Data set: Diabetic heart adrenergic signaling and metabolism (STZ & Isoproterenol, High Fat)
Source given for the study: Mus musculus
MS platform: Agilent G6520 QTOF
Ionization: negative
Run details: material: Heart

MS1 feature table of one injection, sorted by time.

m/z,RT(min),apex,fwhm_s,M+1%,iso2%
293.181,32.50,6.3e2,11,-,-
260.920,32.52,7.3e2,38,-,-
157.125,32.52,6.8e2,14,-,-
367.248,32.52,6.0e2,12,-,-
367.241,32.54,6.1e2,13,-,-
247.046,32.55,1.6e3,20,-,-
233.045,32.55,1.5e3,37,-,-
332.272,32.57,7.9e2,20,-,-
318.883,32.57,7.2e2,60,-,-
235.002,32.57,6.2e2,6,-,-
291.096,32.57,5.9e2,18,-,-
227.200,32.59,7.1e2,9,-,-
177.041,32.62,8.6e2,19,-,-
193.054,32.62,6.1e2,53,-,-
233.925,32.64,9.8e2,22,-,-
314.905,32.64,6.9e2,21,-,-
156.949,32.65,6.4e2,8,-,-
430.976,32.67,7.1e2,42,-,-
174.060,32.67,7.0e2,11,-,-
422.230,32.70,1.1e3,25,-,-
367.246,32.72,6.0e2,6,-,-
230.917,32.74,6.2e2,72,-,-
259.921,32.75,1.2e3,17,-,-
180.994,32.75,6.1e2,13,-,-
407.162,32.75,5.9e2,6,-,-
263.008,32.77,1.0e3,98,-,-
330.922,32.77,8.7e2,19,-,-
234.997,32.77,7.6e2,13,-,-
173.958,32.80,8.8e2,24,-,-
177.045,32.80,7.4e2,12,-,-
249.037,32.80,7.0e2,17,-,-
724.508,32.80,6.7e2,12,-,-
332.268,32.82,8.2e2,12,-,-
197.809,32.82,7.5e2,52,-,-
318.151,32.82,6.4e2,23,-,-
329.290,32.82,6.2e2,21,-,-
280.897,32.82,6.2e2,5,-,-
233.046,32.83,1.2e3,9,-,-
645.450,32.83,1.1e3,84,-,-
227.201,32.83,7.2e2,69,-,-
248.974,32.85,1.5e3,157,-,-
259.923,32.85,8.5e2,10,-,-
329.287,32.87,7.1e2,27,-,-
314.905,32.88,6.6e2,14,-,-
330.920,32.90,7.6e2,7,-,-
289.060,32.92,1.5e3,68,-,-
271.100,32.92,9.7e2,84,-,-
332.271,32.92,9.4e2,62,-,-
288.912,32.92,7.9e2,51,-,-
325.184,32.93,6.8e2,8,-,-
174.956,32.93,6.8e2,27,-,-
599.234,32.95,8.7e2,85,-,-
889.961,32.95,6.7e2,40,-,-
171.140,32.97,6.8e2,6,-,-
265.148,32.98,1.3e3,91,-,-
603.961,32.98,1.0e3,75,-,-
234.999,32.98,6.0e2,8,-,-
422.229,33.00,1.1e3,55,-,-
196.906,33.00,1.1e3,36,-,-
465.128,33.00,9.4e2,32,-,-
316.882,33.03,1.0e3,54,-,-
188.940,33.05,8.4e2,35,-,-
275.107,33.07,1.2e3,79,-,-
177.041,33.07,9.9e2,11,-,-
214.913,33.07,8.0e2,31,-,-
280.986,33.07,6.1e2,15,-,-
330.978,33.08,7.7e2,22,-,-
966.004,33.08,7.1e2,40,-,-
284.269,33.08,6.4e2,73,-,-
256.237,33.10,7.3e2,34,-,-
260.917,33.10,6.6e2,5,-,-
285.100,33.12,1.4e3,69,-,-
828.991,33.12,9.7e2,87,-,-
691.976,33.12,6.5e2,38,-,-
197.808,33.13,9.2e2,18,-,-
271.102,33.13,8.3e2,8,-,-
480.971,33.13,6.6e2,34,-,-
430.976,33.15,9.9e2,12,-,-
711.940,33.15,9.9e2,210,-,-
111.001,33.18,7.9e2,17,-,-
210.931,33.20,7.5e2,23,-,-
260.921,33.22,6.3e2,14,-,-
177.040,33.23,7.9e2,7,-,-
249.033,33.23,6.7e2,19,-,-
329.287,33.23,6.5e2,23,-,-
233.001,33.25,1.4e3,53,-,-
312.908,33.25,1.2e3,24,-,-
234.922,33.25,8.9e2,40,-,-
275.109,33.25,8.8e2,8,-,-
174.060,33.28,7.6e2,71,-,-
325.028,33.30,1.1e3,33,-,-
637.207,33.30,6.2e2,38,-,-
195.811,33.32,8.2e2,143,-,-
289.060,33.33,1.2e3,24,-,-
249.037,33.33,6.8e2,6,-,-
176.897,33.35,1.6e3,98,-,-
174.952,33.35,6.2e2,14,-,-
214.916,33.37,7.4e2,10,-,-
196.906,33.38,9.6e2,14,-,-
599.232,33.38,9.0e2,28,-,-
141.015,33.40,7.4e2,18,-,-
233.043,33.43,1.4e3,44,-,-
280.984,33.43,6.5e2,9,-,-
443.137,33.45,1.2e3,21,-,-
130.995,33.48,6.2e2,15,-,-
249.033,33.51,7.4e2,12,-,-
156.948,33.51,6.6e2,50,-,-
180.989,33.51,6.3e2,13,-,-
312.912,33.53,1.1e3,7,-,-
330.919,33.53,9.4e2,9,-,-
177.042,33.53,8.1e2,12,-,-
302.930,33.53,6.0e2,15,-,-
406.159,33.55,1.1e3,52,-,-
465.135,33.56,9.4e2,27,-,-
249.036,33.61,8.3e2,32,-,-
311.171,33.61,6.0e2,26,-,-
392.291,33.63,1.0e3,52,-,-
234.923,33.63,8.1e2,31,-,-
235.000,33.63,7.7e2,15,-,-
210.935,33.65,8.4e2,9,-,-
288.910,33.65,7.6e2,39,-,-
430.975,33.65,7.2e2,28,-,-
367.243,33.68,7.8e2,17,-,-
271.097,33.68,6.9e2,7,-,-
135.895,33.68,6.1e2,20,-,-
174.954,33.70,6.1e2,19,-,-
274.051,33.73,6.2e2,10,-,-
325.183,33.73,6.1e2,32,-,-
330.977,33.75,6.9e2,38,-,-
289.060,33.76,1.3e3,11,-,-
141.017,33.76,7.9e2,13,-,-
177.043,33.76,7.6e2,6,-,-
965.999,33.78,9.3e2,77,-,-
289.058,33.83,1.2e3,9,-,-
247.047,33.85,1.5e3,92,-,-
325.030,33.85,8.8e2,7,-,-
256.238,33.85,7.1e2,71,-,-
1017.961,33.85,7.0e2,68,-,-
177.039,33.88,9.0e2,19,-,-
260.919,33.88,6.2e2,24,-,-
316.881,33.93,1.1e3,10,-,-
259.922,33.93,9.6e2,33,-,-
241.213,33.93,6.6e2,13,-,-
265.150,33.96,1.0e3,22,-,-
210.932,33.96,9.4e2,34,-,-
318.884,33.96,7.3e2,15,-,-
422.234,33.98,9.8e2,8,-,-
284.267,33.98,6.0e2,8,-,-
234.926,34.00,6.7e2,19,-,-
330.972,34.00,6.4e2,7,-,-
233.046,34.01,1.2e3,17,-,-
889.962,34.01,6.9e2,67,-,-
332.267,34.03,9.4e2,10,-,-
289.059,34.06,1.0e3,4,-,-
197.809,34.08,9.2e2,70,-,-
406.159,34.09,1.1e3,64,-,-
336.898,34.09,9.3e2,24,-,-
332.274,34.09,7.0e2,21,-,-
325.027,34.11,1.2e3,21,-,-
265.147,34.11,8.5e2,7,-,-
230.987,34.11,6.3e2,26,-,-
193.055,34.11,6.3e2,11,-,-
263.008,34.13,9.0e2,17,-,-
380.905,34.14,6.3e2,10,-,-
316.884,34.18,8.9e2,9,-,-
249.037,34.18,7.5e2,21,-,-
280.984,34.18,6.7e2,36,-,-
260.920,34.21,7.9e2,30,-,-
318.883,34.21,6.9e2,19,-,-
316.879,34.24,8.9e2,13,-,-
744.959,34.24,7.0e2,7,-,-
265.148,34.26,1.2e3,26,-,-
392.290,34.26,9.6e2,32,-,-
288.910,34.26,8.1e2,11,-,-
174.955,34.26,6.5e2,30,-,-
102.977,34.28,6.9e2,10,-,-
263.010,34.28,6.2e2,6,-,-
389.309,34.28,5.9e2,32,-,-
233.927,34.29,7.1e2,11,-,-
367.241,34.29,6.9e2,30,-,-
227.203,34.29,6.0e2,9,-,-
271.101,34.31,1.1e3,18,-,-
465.129,34.34,1.2e3,46,-,-
141.017,34.34,8.2e2,18,-,-
329.289,34.34,6.0e2,28,-,-
325.186,34.36,7.3e2,44,-,-
234.923,34.38,6.3e2,46,-,-
293.178,34.38,6.1e2,11,-,-
177.040,34.39,8.2e2,18,-,-
290.063,34.41,6.8e2,12,-,-
603.961,34.46,8.4e2,27,-,-
288.907,34.49,8.3e2,24,-,-
645.449,34.51,1.1e3,49,-,-
345.085,34.53,6.6e2,8,-,-
233.043,34.54,1.3e3,26,-,-
180.993,34.56,6.1e2,24,-,-
636.209,34.56,6.0e2,25,-,-
248.973,34.58,1.4e3,32,-,-
288.913,34.58,7.0e2,10,-,-
318.877,34.59,7.0e2,13,-,-
176.899,34.66,1.1e3,14,-,-
389.306,34.66,6.7e2,22,-,-
274.055,34.66,6.7e2,18,-,-
336.902,34.69,8.4e2,13,-,-
177.899,34.69,6.0e2,16,-,-
177.044,34.71,7.7e2,13,-,-
247.050,34.73,1.2e3,9,-,-
195.811,34.74,7.2e2,31,-,-
325.029,34.81,1.1e3,25,-,-
256.236,34.81,6.9e2,21,-,-
263.007,34.81,6.8e2,19,-,-
260.923,34.82,6.6e2,13,-,-
198.958,34.84,1.1e3,7,-,-
